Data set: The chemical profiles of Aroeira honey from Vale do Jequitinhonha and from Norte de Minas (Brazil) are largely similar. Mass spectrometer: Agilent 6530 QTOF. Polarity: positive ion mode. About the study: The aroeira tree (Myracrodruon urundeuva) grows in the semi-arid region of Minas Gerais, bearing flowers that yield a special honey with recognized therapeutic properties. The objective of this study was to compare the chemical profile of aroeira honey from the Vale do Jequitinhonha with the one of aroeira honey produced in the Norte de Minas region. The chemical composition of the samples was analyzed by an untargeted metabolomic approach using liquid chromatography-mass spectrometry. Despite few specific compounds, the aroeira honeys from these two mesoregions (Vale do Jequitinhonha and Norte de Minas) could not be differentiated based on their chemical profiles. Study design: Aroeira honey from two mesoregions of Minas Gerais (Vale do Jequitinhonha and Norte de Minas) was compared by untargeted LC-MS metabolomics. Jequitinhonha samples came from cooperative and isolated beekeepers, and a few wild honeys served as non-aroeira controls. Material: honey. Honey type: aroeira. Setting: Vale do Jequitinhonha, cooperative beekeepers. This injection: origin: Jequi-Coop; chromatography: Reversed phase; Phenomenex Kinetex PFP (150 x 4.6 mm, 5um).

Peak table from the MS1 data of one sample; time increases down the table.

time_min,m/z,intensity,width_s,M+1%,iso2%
2.09,128.025,2.8e3,3,-,-
2.09,176.929,2.6e3,3,-,-
2.09,213.959,2.5e3,4,-,-
2.09,223.991,2.3e3,2,-,-
2.09,129.022,2.2e3,3,-,-
2.09,129.003,2.2e3,4,-,-
2.09,215.958,2.2e3,3,-,-
2.09,222.943,2.1e3,3,-,-
2.09,174.967,2.0e3,4,-,-
2.09,181.904,2.0e3,3,-,-
2.09,156.960,1.9e3,3,-,-
2.09,317.021,1.6e3,3,-,-
2.09,130.941,1.4e3,5,-,-
2.09,441.298,1.4e3,4,34,-
2.09,140.914,1.3e3,4,-,-
2.09,144.057,1.2e3,4,-,-
2.09,276.885,1.2e3,2,-,-
2.09,258.922,1.1e3,2,-,-
2.09,239.016,1.1e3,5,-,-
2.10,204.887,2.4e3,6,-,-
2.10,393.298,1.8e3,22,32,-
2.10,180.902,1.7e3,3,-,-
2.10,179.903,1.6e3,5,-,-
2.10,168.895,1.4e3,4,-,-
2.10,155.019,1.3e3,6,-,-
2.10,166.899,1.3e3,4,-,-
2.10,232.944,1.2e3,3,-,-
2.10,103.975,1.2e3,5,-,-
2.10,113.060,1.2e3,10,-,-
2.10,145.015,1.1e3,4,-,-
2.11,122.097,1.9e3,4,-,-
2.11,143.969,1.9e3,5,-,-
2.11,347.134,1.8e3,4,-,-
2.11,164.903,1.5e3,4,-,-
2.11,203.931,1.4e3,5,-,-
2.11,145.012,1.4e3,7,-,-
2.11,924.012,1.2e3,4,-,-
2.11,329.173,1.2e3,11,-,-
2.11,315.155,1.2e3,7,-,-
2.11,242.104,1.1e3,4,-,-
